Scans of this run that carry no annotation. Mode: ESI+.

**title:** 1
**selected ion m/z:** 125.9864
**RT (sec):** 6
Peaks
40.969=601
56.965=266
57.934=999
67.933=159
84.960=558

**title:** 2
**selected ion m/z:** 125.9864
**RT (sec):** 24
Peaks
40.970=642
42.034=873
42.054=118
55.934=999
56.927=353

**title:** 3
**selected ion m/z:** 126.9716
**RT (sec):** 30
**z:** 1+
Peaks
53.040=360
55.934=716
81.033=413
88.952=999
113.939=532

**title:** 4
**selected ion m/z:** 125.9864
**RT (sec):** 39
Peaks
40.968=999
57.936=66

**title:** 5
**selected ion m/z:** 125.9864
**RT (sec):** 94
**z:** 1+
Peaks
40.751=250
40.969=999
84.959=659
85.057=46

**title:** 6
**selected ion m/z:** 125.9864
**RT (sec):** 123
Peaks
64.465=188
84.937=235
84.959=999
85.447=70

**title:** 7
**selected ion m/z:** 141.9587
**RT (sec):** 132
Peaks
55.934=127
57.934=213
97.969=999
100.931=338

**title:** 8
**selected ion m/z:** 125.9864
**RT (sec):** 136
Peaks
40.971=134
84.959=999
97.963=48

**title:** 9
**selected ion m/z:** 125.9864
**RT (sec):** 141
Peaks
84.959=999
98.104=42

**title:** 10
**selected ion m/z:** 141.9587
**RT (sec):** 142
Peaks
56.941=999
57.027=165
97.968=141

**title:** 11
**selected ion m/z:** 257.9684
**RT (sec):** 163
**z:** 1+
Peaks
198.932=999
216.939=570
218.378=85
232.458=124

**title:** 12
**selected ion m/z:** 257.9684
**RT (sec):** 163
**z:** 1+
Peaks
43.053=177
77.066=49
198.929=999

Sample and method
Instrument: 6545 Q-TOF LC/MS
Run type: blank
Title: Production of fungal quinones - problems and prospects MS data
Accession: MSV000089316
